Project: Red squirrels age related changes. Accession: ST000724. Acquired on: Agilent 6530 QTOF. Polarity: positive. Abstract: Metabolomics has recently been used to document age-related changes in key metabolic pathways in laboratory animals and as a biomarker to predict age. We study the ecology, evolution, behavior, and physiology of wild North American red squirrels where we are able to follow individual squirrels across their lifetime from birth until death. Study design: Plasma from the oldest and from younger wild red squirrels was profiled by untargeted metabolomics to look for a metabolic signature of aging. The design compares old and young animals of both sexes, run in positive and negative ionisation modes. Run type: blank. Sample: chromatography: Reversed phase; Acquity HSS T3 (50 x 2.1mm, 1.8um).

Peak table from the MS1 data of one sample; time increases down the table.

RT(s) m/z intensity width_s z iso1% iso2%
1373 244.191 1.8e4 3 - - -
1373 457.332 1.6e4 5 1 35 -
1373 520.402 1.4e4 4 - - -
1373 362.305 1.2e4 2 - - -
1373 266.173 1.2e4 2 - - -
1373 860.556 1.2e4 8 1 55 -
1373 222.182 1.1e4 2 - - -
1373 242.212 9.6e3 3 - - -
1373 573.430 9.5e3 4 - - -
1373 588.426 7.2e3 7 - - -
1373 220.167 7.1e3 2 - - -
1373 555.384 5.4e3 5 - - -
1373 626.459 4.7e3 5 - - -
1373 712.457 4.1e3 9 - - -
1373 338.198 4.0e3 3 - - -
1373 874.569 3.9e3 6 - - -
1373 690.477 3.7e3 11 - - -
1373 479.371 3.5e3 10 - - -
1373 892.549 3.5e3 2 - - -
1373 689.493 3.3e3 9 - - -
1373 866.549 3.2e3 6 - - -
1373 879.559 3.1e3 3 - - -
1374 507.352 1.6e4 6 - - -
1374 352.197 6.3e3 5 - - -
1374 710.446 4.8e3 4 - - -
1374 788.532 3.4e3 4 - - -
1374 655.452 3.1e3 6 - - -
1374 953.693 3.1e3 6 - - -
1374 688.474 3.0e3 5 - - -
1374 514.439 6.8e3 7 - - -
1374 859.588 5.7e3 6 - - -
1374 981.731 4.5e3 4 1 61 -
1375 637.496 2.0e4 5 1 41 -
1375 225.185 7.1e3 7 - - -
1375 168.615 4.1e3 5 - - -
1375 296.295 5.1e3 3 - - -
1376 84.960 1.6e4 4 - - -
1376 642.404 9.0e3 7 - - -
1376 186.981 8.6e3 3 - - -
1376 171.138 5.7e3 6 - - -
1376 153.127 5.1e3 5 - - -
1377 649.433 8.6e3 4 - - -
1377 779.547 7.4e3 3 1 75 39
1377 823.575 6.4e3 4 - - -
1377 643.436 6.3e3 8 - - -
1377 651.426 6.1e3 6 - - -
1377 277.215 3.9e3 11 - - -
1377 911.653 3.5e3 4 - - -
1377 558.399 2.2e4 3 - - -
1377 594.480 1.8e4 12 - - -
1377 852.539 1.5e4 4 1 48 -
1377 435.347 1.5e4 5 1 34 -
1377 431.352 1.3e4 9 1 30 -
1377 378.204 1.2e4 5 - - -
1377 691.500 1.1e4 4 1 50 26
1377 611.439 1.1e4 14 1 46 -
1377 858.581 1.1e4 6 - - -
1377 463.357 8.4e3 5 1 43 -
1377 735.524 8.1e3 3 - - -
1377 850.534 6.8e3 11 1 57 -
1377 419.346 6.4e3 3 - - -
1377 508.368 6.1e3 4 - - -
1377 529.389 6.1e3 3 - - -
1377 936.733 5.9e3 25 1 60 -
1377 511.364 5.6e3 4 - - -
1377 337.183 5.1e3 6 - - -
1377 867.605 4.3e3 4 - - -
1377 368.210 4.0e3 5 - - -
1377 874.562 3.8e3 4 - - -
1377 802.535 3.7e3 10 - - -
1377 782.557 3.4e3 9 - - -
1377 455.350 3.4e3 5 - - -
1377 443.340 3.4e3 3 - - -
1377 391.351 3.2e3 4 - - -
1378 671.573 1.8e4 12 1 55 -
1378 459.345 1.8e4 5 1 29 -
1378 647.467 1.6e4 3 1 43 -
1378 579.488 1.5e4 4 1 34 -
1378 836.553 1.5e4 8 1 52 75
1378 362.236 1.4e4 5 - - -
1378 467.207 1.3e4 4 1 23 -
1378 310.311 1.3e4 2 - - -
1378 856.567 1.2e4 4 1 48 -
1378 854.552 1.2e4 5 1 52 -
1378 487.331 1.2e4 5 - - -
1378 327.228 1.1e4 4 - - -
1378 853.723 1.1e4 7 1 67 36
1378 830.552 1.0e4 4 1 47 -
1378 903.740 9.3e3 12 1 71 60
1378 531.377 9.2e3 10 - - -
1378 477.367 9.0e3 2 1 39 -
1378 251.200 8.8e3 3 - - -
1378 862.565 8.3e3 5 1 56 55
1378 522.403 8.1e3 4 - - -
1378 332.292 8.1e3 3 - - -
1378 880.566 8.1e3 6 1 53 -
1378 549.439 7.6e3 10 - - -
1378 870.572 7.5e3 6 1 58 64
1378 267.267 7.0e3 3 - - -
1378 538.416 7.0e3 4 - - -
1378 461.359 6.9e3 12 1 37 -
1378 832.564 6.8e3 3 1 55 -
1378 876.552 6.8e3 10 - - -
1378 451.241 6.3e3 4 - - -
1378 568.421 6.3e3 4 - - -
1378 923.715 6.3e3 12 1 72 41
1378 367.223 6.1e3 4 - - -
1378 645.449 6.0e3 14 - - -
1378 410.214 5.8e3 3 - - -
1378 370.354 5.5e3 9 - - -
1378 892.561 5.3e3 5 1 59 78
1378 846.567 5.2e3 17 1 51 83
1378 265.251 5.2e3 4 - - -
1378 646.450 5.2e3 3 - - -
1378 504.387 5.0e3 5 - - -
1378 927.733 5.0e3 12 1 69 -
1378 931.739 4.9e3 16 1 65 56
1378 608.454 4.6e3 13 - - -
1378 640.466 4.6e3 5 - - -
1378 384.206 4.6e3 7 - - -
1378 379.201 4.5e3 4 - - -
1378 572.436 4.4e3 7 - - -
1378 895.729 4.4e3 4 - - -
1378 182.963 4.3e3 3 - - -
1378 655.449 4.2e3 2 - - -
1378 910.702 4.1e3 3 - - -
1378 822.566 4.1e3 5 - - -
1378 866.565 4.1e3 6 - - -
1378 886.568 4.0e3 5 - - -
1378 851.549 3.9e3 7 - - -
1378 363.250 3.8e3 5 - - -
1378 393.303 3.8e3 8 - - -
1378 687.518 3.6e3 5 - - -
1378 366.215 3.6e3 4 - - -
1378 606.448 3.4e3 5 - - -
1378 676.455 3.4e3 12 - - -
1378 442.240 3.4e3 3 - - -
1378 842.569 3.3e3 9 1 57 -
1378 888.580 3.2e3 8 - - -
1378 663.481 3.2e3 10 - - -
1378 921.736 3.2e3 13 - - -
1378 857.742 3.2e3 11 - - -
1378 167.069 3.2e3 6 - - -
1378 582.400 3.1e3 2 - - -
1378 788.542 3.1e3 4 - - -
1378 811.545 3.1e3 11 - - -
1378 758.539 3.1e3 6 - - -
1378 547.420 1.8e4 3 1 30 -
1378 382.295 1.4e4 2 - - -
1378 806.556 1.2e4 3 1 51 -
1378 505.398 9.8e3 5 1 40 -
1378 383.312 9.7e3 3 - - -
1378 427.341 9.3e3 4 - - -
1378 868.560 8.3e3 6 1 56 -
1378 878.555 7.4e3 5 - - -
1378 341.183 6.9e3 5 - - -
1378 485.363 6.5e3 16 1 34 -
1378 909.731 6.0e3 13 - - -
1378 601.463 5.6e3 4 - - -
1378 908.768 4.3e3 12 - - -
1378 898.577 4.3e3 5 - - -
1378 669.464 4.0e3 7 - - -
1378 841.590 3.8e3 18 - - -
1378 930.755 3.8e3 15 - - -
1378 657.464 3.7e3 14 - - -
1378 896.566 3.7e3 8 1 70 -
1378 863.693 3.7e3 8 - - -
1378 432.197 3.6e3 4 - - -
1378 892.703 3.5e3 15 1 80 -
1378 334.277 3.3e3 3 - - -
1378 716.478 3.3e3 10 - - -
1378 738.470 3.1e3 6 - - -
1378 668.447 3.1e3 3 - - -
1379 553.404 1.4e4 5 - - -
1379 494.386 8.1e3 10 - - -
1379 659.476 4.8e3 3 - - -
1379 661.486 3.7e3 5 - - -
1379 523.432 1.8e4 6 - - -
1379 346.221 1.3e4 2 - - -
1379 324.236 1.0e4 4 - - -
1379 935.731 9.5e3 23 - - -
1379 882.577 6.2e3 8 - - -
1379 596.473 4.7e3 5 - - -
1379 884.579 3.7e3 8 - - -
1380 629.467 1.7e4 3 - - -
1380 349.272 3.4e3 5 - - -
1380 181.622 3.4e3 3 - - -
1380 475.375 1.1e4 8 1 33 -
1380 333.279 6.9e3 3 - - -
1380 636.474 3.9e3 4 - - -
1380 371.224 3.8e3 3 - - -
1380 768.517 3.7e3 6 - - -
1380 315.243 3.5e3 3 - - -
1380 389.200 3.4e3 2 - - -
1381 584.403 4.0e3 3 - - -
1381 641.468 4.5e3 6 - - -
1381 295.224 4.0e3 5 - - -
1381 862.578 3.4e3 12 - - -
1382 548.433 3.9e3 3 - - -
1382 580.489 3.2e3 7 - - -
